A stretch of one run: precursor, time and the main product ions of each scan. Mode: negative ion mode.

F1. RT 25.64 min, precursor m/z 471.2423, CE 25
> 20 %: m/z 471.2421
5–20 %: m/z 96.9599 202.0788
≤ 5 %: m/z 202.0499 202.1012

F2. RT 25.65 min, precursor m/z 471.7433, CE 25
> 20 %: m/z 96.9598 202.0788
5–20 %: m/z 202.0499 202.1012

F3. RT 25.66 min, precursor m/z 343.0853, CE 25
> 20 %: m/z 202.0788
5–20 %: m/z 202.0499 202.1013 343.0858
≤ 5 %: m/z 202.0372 202.1143

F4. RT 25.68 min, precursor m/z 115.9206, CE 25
> 20 %: m/z 99.9255 115.9204
5–20 %: m/z 97.9311
≤ 5 %: m/z 81.9583 101.9448

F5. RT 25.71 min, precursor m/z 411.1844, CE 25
> 20 %: m/z 202.0788
5–20 %: m/z 202.0433 202.1012 202.1078
≤ 5 %: m/z 96.9597 202.8878

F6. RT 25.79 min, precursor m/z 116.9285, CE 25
> 20 %: m/z 99.9255 116.9282
5–20 %: m/z 73.0290

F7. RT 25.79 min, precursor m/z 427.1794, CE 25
> 20 %: m/z 202.0788
5–20 %: m/z 202.1011
≤ 5 %: m/z 202.0442 202.1075

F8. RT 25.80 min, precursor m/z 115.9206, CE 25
> 20 %: m/z 99.9254 115.9204
5–20 %: m/z 97.9309
≤ 5 %: m/z 63.9051

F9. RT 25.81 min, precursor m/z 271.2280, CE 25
> 20 %: m/z 202.0788
5–20 %: m/z 59.0134 202.0441 202.1011 271.2282
≤ 5 %: m/z 202.1075

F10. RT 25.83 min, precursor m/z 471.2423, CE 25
> 20 %: m/z 471.2420
5–20 %: m/z 96.9599 202.0788
≤ 5 %: m/z 202.1012

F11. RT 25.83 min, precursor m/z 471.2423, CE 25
> 20 %: m/z 471.2422
5–20 %: m/z 96.9599 202.0788
≤ 5 %: m/z 202.0504 202.1010

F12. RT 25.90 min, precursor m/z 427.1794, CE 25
> 20 %: m/z 202.0788
5–20 %: m/z 202.1012 427.1802
≤ 5 %: m/z 202.1073

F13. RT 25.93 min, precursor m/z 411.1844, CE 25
> 20 %: m/z 202.0788 411.1849
5–20 %: m/z 96.9598 202.1013
≤ 5 %: m/z 202.0383 202.1074

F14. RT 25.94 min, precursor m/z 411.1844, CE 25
> 20 %: m/z 96.9598 202.0788 411.1849
5–20 %: m/z 202.1012 202.1076
≤ 5 %: m/z 202.0434

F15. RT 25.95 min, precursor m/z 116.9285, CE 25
> 20 %: m/z 99.9255 116.9282
5–20 %: m/z 73.0291

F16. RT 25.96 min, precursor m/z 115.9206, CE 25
> 20 %: m/z 99.9254 115.9204
5–20 %: m/z 97.9311

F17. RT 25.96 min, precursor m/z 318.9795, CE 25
> 20 %: m/z 118.9923 168.9893 202.0788 318.9798
5–20 %: m/z 202.1012 202.1074

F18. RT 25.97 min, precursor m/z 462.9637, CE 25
> 20 %: m/z 202.0788
5–20 %: m/z 168.9893 202.0499 202.1010 218.9863 418.9741
≤ 5 %: m/z 202.0444 202.1074 202.8872

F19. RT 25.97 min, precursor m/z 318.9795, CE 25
> 20 %: m/z 118.9923 168.9893 202.0788 318.9798
5–20 %: m/z 202.1011 202.1075
≤ 5 %: m/z 169.9928 202.1136

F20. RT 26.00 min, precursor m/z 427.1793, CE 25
> 20 %: m/z 202.0788
5–20 %: m/z 202.0440 202.0499 202.1010
≤ 5 %: m/z 202.1074 202.8878

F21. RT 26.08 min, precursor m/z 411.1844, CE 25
> 20 %: m/z 202.0788
5–20 %: m/z 96.9598 202.1010 202.1076

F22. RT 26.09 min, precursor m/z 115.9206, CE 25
> 20 %: m/z 99.9255 115.9204
5–20 %: m/z 97.9309
≤ 5 %: m/z 113.0162

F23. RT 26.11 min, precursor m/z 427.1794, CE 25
> 20 %: m/z 202.0788
5–20 %: m/z 202.0504 202.1012 202.1074
≤ 5 %: m/z 202.0430

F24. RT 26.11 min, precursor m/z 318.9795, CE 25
> 20 %: m/z 118.9923 168.9893 202.0788 318.9798
5–20 %: m/z 202.1011
≤ 5 %: m/z 202.1074

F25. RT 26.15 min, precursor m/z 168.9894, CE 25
> 20 %: m/z 168.9893
≤ 5 %: m/z 114.0423 130.8598 131.9490

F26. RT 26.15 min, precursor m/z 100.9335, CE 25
> 20 %: m/z 100.9333
5–20 %: m/z 83.9305
≤ 5 %: m/z 52.2797 53.5142 53.8091 62.7254 72.1842 92.6494

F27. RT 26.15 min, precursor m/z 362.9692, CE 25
> 20 %: m/z 168.9893 202.0788 318.9798
5–20 %: m/z 118.9924 202.1011 202.1075
≤ 5 %: m/z 202.1135

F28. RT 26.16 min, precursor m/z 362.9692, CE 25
> 20 %: m/z 168.9893 202.0788 318.9797
5–20 %: m/z 118.9924 202.1011
≤ 5 %: m/z 202.0433 202.1073 202.8884

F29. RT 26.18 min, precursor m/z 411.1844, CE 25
> 20 %: m/z 96.9598 202.0788
5–20 %: m/z 98.9556 202.1012 202.1078
≤ 5 %: m/z 202.1134 202.8869

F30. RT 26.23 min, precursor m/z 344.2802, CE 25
> 20 %: m/z 202.0788
5–20 %: m/z 202.0499 202.1010
≤ 5 %: m/z 202.1145

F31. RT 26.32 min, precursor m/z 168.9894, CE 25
> 20 %: m/z 168.9893
≤ 5 %: m/z 83.9099 116.0446 116.8782

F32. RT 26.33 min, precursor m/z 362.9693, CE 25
> 20 %: m/z 168.9894 202.0788 318.9796
5–20 %: m/z 118.9924 202.0432 202.1012
≤ 5 %: m/z 202.1078

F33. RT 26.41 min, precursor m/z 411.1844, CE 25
> 20 %: m/z 202.0788
5–20 %: m/z 96.9599 202.0499 202.1012
≤ 5 %: m/z 202.0444 202.1073 202.8876

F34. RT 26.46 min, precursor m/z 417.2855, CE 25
> 20 %: m/z 202.0788
5–20 %: m/z 202.0498 202.1012 417.2865

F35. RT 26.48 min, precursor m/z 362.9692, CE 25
> 20 %: m/z 168.9893 202.0788
5–20 %: m/z 118.9923 202.0434 202.1009 202.1078 318.9800

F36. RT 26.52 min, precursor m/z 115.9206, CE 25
> 20 %: m/z 99.9254 115.9204
≤ 5 %: m/z 53.0337 97.9311

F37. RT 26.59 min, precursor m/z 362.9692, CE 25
> 20 %: m/z 168.9893 202.0788 318.9800
5–20 %: m/z 118.9923 202.0439 202.0500 202.1011 202.1076

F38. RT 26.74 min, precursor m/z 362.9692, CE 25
> 20 %: m/z 168.9893 202.0788 318.9797
5–20 %: m/z 118.9923 202.1010
≤ 5 %: m/z 202.1077

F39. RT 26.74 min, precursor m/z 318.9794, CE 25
> 20 %: m/z 118.9923 168.9893 202.0788 318.9798
5–20 %: m/z 202.1010
≤ 5 %: m/z 202.1075

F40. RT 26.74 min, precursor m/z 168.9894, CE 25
> 20 %: m/z 168.9893
5–20 %: m/z 150.9399 150.9631
≤ 5 %: m/z 89.0706 100.1232 150.9151 150.9311

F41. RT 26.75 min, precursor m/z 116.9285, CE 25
> 20 %: m/z 99.9254 116.9282
5–20 %: m/z 73.0290
≤ 5 %: m/z 100.9258

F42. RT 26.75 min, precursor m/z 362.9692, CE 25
> 20 %: m/z 168.9893 202.0788 318.9799
5–20 %: m/z 118.9923 202.0437 202.1011
≤ 5 %: m/z 202.1075

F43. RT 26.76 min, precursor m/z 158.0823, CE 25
> 20 %: m/z 55.1353 55.6784 57.7342 59.0579 59.7540 67.3196 110.2637 158.0823

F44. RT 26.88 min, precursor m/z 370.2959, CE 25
> 20 %: m/z 202.0788
5–20 %: m/z 202.0499 202.1013
≤ 5 %: m/z 202.1137

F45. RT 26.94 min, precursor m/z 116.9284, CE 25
> 20 %: m/z 99.9255 116.9282
5–20 %: m/z 73.0291
≤ 5 %: m/z 100.9257

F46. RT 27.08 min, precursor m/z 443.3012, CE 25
> 20 %: m/z 202.0788
5–20 %: m/z 202.0501 202.1010 443.3025
≤ 5 %: m/z 75.0084 202.1075 202.8869

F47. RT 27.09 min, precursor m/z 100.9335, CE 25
> 20 %: m/z 100.9333
≤ 5 %: m/z 55.0949 55.6758 57.7316 57.9038 78.3836

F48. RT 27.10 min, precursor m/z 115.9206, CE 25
> 20 %: m/z 99.9255 115.9204
≤ 5 %: m/z 59.0591 70.9120

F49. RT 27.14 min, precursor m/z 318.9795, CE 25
> 20 %: m/z 118.9923 168.9893 202.0788 318.9797
5–20 %: m/z 202.1011
≤ 5 %: m/z 202.0439 202.1075

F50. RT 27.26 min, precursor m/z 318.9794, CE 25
> 20 %: m/z 118.9923 168.9893 202.0788 318.9798
5–20 %: m/z 202.1011 202.1077

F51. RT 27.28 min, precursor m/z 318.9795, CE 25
> 20 %: m/z 118.9923 168.9893 202.0788 318.9797
5–20 %: m/z 202.1011 202.1075
≤ 5 %: m/z 169.9927

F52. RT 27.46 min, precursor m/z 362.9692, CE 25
> 20 %: m/z 168.9893 202.0788 318.9800
5–20 %: m/z 118.9923 202.0500 202.1011
≤ 5 %: m/z 202.1074

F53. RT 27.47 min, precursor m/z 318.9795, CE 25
> 20 %: m/z 118.9923 168.9893 202.0788 318.9797
5–20 %: m/z 202.1013
≤ 5 %: m/z 202.1075 202.1135

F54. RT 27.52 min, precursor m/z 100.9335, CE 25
> 20 %: m/z 100.9333
5–20 %: m/z 83.9304
≤ 5 %: m/z 54.9939 77.0063

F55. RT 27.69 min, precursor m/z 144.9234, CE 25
> 20 %: m/z 100.9333
5–20 %: m/z 60.2541 72.8319 79.0134 99.1540 106.2266 111.7042 115.9205 118.2500 137.6370

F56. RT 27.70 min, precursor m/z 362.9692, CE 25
> 20 %: m/z 168.9893 202.0788 318.9798
5–20 %: m/z 118.9924 202.1012
≤ 5 %: m/z 202.1073

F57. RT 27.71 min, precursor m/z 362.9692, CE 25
> 20 %: m/z 168.9893 202.0788 318.9797
5–20 %: m/z 118.9924 202.1011
≤ 5 %: m/z 202.1075 202.1142 202.8879

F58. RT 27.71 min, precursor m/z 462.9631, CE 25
> 20 %: m/z 202.0788
5–20 %: m/z 202.1012
≤ 5 %: m/z 168.9893 202.1074 202.8866 218.9862 418.9741

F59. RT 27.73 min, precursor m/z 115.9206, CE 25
> 20 %: m/z 99.9255 115.9204
≤ 5 %: m/z 65.0166 97.9312

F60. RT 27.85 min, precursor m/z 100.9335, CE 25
> 20 %: m/z 100.9333
5–20 %: m/z 56.5762 83.9306
≤ 5 %: m/z 55.2109 55.6207 59.7816 79.5447

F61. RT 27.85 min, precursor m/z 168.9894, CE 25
> 20 %: m/z 168.9893
5–20 %: m/z 65.2482 67.9793 102.6136 110.9707 126.6922 130.2153 141.7146 158.5526

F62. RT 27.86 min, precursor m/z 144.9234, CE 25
> 20 %: m/z 100.9333
5–20 %: m/z 101.0605
≤ 5 %: m/z 54.7833 65.2787 73.2680 117.8252

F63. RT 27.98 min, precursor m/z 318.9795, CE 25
> 20 %: m/z 118.9923 168.9893 202.0788 318.9798
5–20 %: m/z 202.1011
≤ 5 %: m/z 169.9926 202.1074

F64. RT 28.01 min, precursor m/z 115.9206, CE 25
> 20 %: m/z 99.9255 115.9204
≤ 5 %: m/z 66.9240

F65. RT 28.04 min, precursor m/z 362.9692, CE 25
> 20 %: m/z 168.9893 202.0788 318.9798
5–20 %: m/z 118.9923 202.1012 202.1075
≤ 5 %: m/z 202.1135 202.8876

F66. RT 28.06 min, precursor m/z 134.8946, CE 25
> 20 %: m/z 134.8944
5–20 %: m/z 99.9255
≤ 5 %: m/z 102.1183

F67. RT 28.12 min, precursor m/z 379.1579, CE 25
> 20 %: m/z 202.0788
5–20 %: m/z 202.0501 202.1012 379.1587
≤ 5 %: m/z 116.9281 202.1075 202.1137

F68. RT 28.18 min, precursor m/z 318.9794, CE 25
> 20 %: m/z 118.9923 168.9893 202.0788 318.9798
5–20 %: m/z 202.1011
≤ 5 %: m/z 202.1075

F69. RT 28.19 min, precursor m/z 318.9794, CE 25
> 20 %: m/z 118.9923 168.9893 202.0788 318.9798
5–20 %: m/z 202.0436 202.1012 202.1077
≤ 5 %: m/z 169.9928

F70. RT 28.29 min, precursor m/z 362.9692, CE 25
> 20 %: m/z 168.9893 202.0788 318.9797
5–20 %: m/z 118.9923 202.1013 202.1074
≤ 5 %: m/z 202.0433

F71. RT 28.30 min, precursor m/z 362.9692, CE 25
> 20 %: m/z 168.9893 202.0788 318.9797
5–20 %: m/z 118.9923 202.1011 202.1076
≤ 5 %: m/z 202.8878 319.9827

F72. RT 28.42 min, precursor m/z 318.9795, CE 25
> 20 %: m/z 118.9923 168.9893 202.0788 318.9798
5–20 %: m/z 202.1009
≤ 5 %: m/z 202.1075

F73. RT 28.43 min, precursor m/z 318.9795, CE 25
> 20 %: m/z 118.9923 168.9893 202.0788 318.9797
5–20 %: m/z 202.1010 202.1074
≤ 5 %: m/z 169.9927

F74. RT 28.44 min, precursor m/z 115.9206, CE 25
> 20 %: m/z 99.9255 115.9204
≤ 5 %: m/z 81.8784 99.0168

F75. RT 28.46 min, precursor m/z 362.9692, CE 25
> 20 %: m/z 168.9893 202.0788 318.9798
5–20 %: m/z 118.9923 202.1012 202.1074

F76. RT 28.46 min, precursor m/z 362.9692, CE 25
> 20 %: m/z 168.9893 202.0788 318.9797
5–20 %: m/z 118.9923 202.0435 202.1010 202.1077
≤ 5 %: m/z 202.8870

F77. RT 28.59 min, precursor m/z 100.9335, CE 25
> 20 %: m/z 100.9333
5–20 %: m/z 83.9305
≤ 5 %: m/z 82.9485 84.8680

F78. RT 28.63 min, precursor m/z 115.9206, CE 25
> 20 %: m/z 99.9255 115.9204
≤ 5 %: m/z 111.9897

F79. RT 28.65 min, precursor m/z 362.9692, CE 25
> 20 %: m/z 118.9923 168.9893 202.0788 318.9797
5–20 %: m/z 202.0436 202.1009 202.1077
≤ 5 %: m/z 319.9829

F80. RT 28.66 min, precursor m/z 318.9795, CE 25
> 20 %: m/z 118.9923 168.9893 202.0788 318.9798
5–20 %: m/z 202.1010

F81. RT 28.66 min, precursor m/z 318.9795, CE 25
> 20 %: m/z 118.9923 168.9893 202.0788 318.9798
5–20 %: m/z 169.9926 202.1010
≤ 5 %: m/z 202.1075

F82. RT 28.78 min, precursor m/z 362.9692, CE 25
> 20 %: m/z 118.9923 168.9893 202.0788 318.9798
5–20 %: m/z 202.1011 202.1079

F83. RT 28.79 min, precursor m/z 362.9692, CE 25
> 20 %: m/z 168.9894 202.0788 318.9798
5–20 %: m/z 118.9924 202.1012 202.1077
≤ 5 %: m/z 202.0434 319.9830

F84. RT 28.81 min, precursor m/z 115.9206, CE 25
> 20 %: m/z 99.9255 115.9204
≤ 5 %: m/z 80.0383

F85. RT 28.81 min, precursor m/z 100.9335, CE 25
> 20 %: m/z 100.9333
5–20 %: m/z 83.9305

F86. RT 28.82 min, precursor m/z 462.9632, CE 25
> 20 %: m/z 202.0788
5–20 %: m/z 202.1010
≤ 5 %: m/z 202.1075

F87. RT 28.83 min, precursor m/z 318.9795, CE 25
> 20 %: m/z 118.9923 168.9893 202.0788 318.9798
5–20 %: m/z 202.1012

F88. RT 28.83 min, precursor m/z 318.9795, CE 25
> 20 %: m/z 118.9923 168.9893 202.0788 318.9797
5–20 %: m/z 202.0960 202.1007
≤ 5 %: m/z 169.9928 202.1077

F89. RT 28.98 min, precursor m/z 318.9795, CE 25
> 20 %: m/z 118.9923 168.9893 202.0788 318.9797
5–20 %: m/z 169.9929 202.1006

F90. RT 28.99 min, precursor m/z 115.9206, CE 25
> 20 %: m/z 99.9254 115.9204
≤ 5 %: m/z 58.9895 78.0323

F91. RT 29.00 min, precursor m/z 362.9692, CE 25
> 20 %: m/z 118.9923 168.9893 202.0788 318.9797
5–20 %: m/z 202.1012 202.1076

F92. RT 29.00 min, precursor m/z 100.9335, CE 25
> 20 %: m/z 100.9333
≤ 5 %: m/z 81.9672 83.9307 92.1243

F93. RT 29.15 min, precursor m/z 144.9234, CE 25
> 20 %: m/z 100.9333
5–20 %: m/z 51.5322 51.7510 67.9317 72.9846 76.3730 83.7034 83.8160 90.3986

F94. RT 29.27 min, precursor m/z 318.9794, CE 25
> 20 %: m/z 118.9923 168.9893 202.0788 318.9797

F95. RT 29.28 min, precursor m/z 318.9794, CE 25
> 20 %: m/z 118.9923 168.9893 202.0788 318.9797
5–20 %: m/z 169.9927 202.1009
≤ 5 %: m/z 202.0497 202.1074

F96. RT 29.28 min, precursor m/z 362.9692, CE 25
> 20 %: m/z 118.9923 168.9893 202.0788 318.9797
5–20 %: m/z 202.1009 319.9831
≤ 5 %: m/z 202.1074 202.1139

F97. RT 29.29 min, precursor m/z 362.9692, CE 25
> 20 %: m/z 168.9893 202.0788 318.9798
5–20 %: m/z 118.9923 202.1011 319.9830
≤ 5 %: m/z 202.1075

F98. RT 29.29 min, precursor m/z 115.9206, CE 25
> 20 %: m/z 99.9255 115.9204
≤ 5 %: m/z 95.0517

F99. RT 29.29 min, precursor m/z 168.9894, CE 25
> 20 %: m/z 168.9893
5–20 %: m/z 72.5006 87.3540 100.3041 104.2359 145.3394 160.6705

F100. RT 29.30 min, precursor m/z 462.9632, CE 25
> 20 %: m/z 202.0788
5–20 %: m/z 202.0434 202.1013 202.1074
≤ 5 %: m/z 218.9864

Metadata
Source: Homo sapiens
MS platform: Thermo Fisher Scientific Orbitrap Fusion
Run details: material: infant stool; clinical group: maternal vitamin D deficient (25-D <20 ng/mL); extract: methanol; chromatography: Reversed phase; Phenomenex Luna C18 (100 mm x 1 mm, 3-micron, 100 angstrom Pore); vitamin d status: Low; sample source: Infant Stool MS Ionization
Project: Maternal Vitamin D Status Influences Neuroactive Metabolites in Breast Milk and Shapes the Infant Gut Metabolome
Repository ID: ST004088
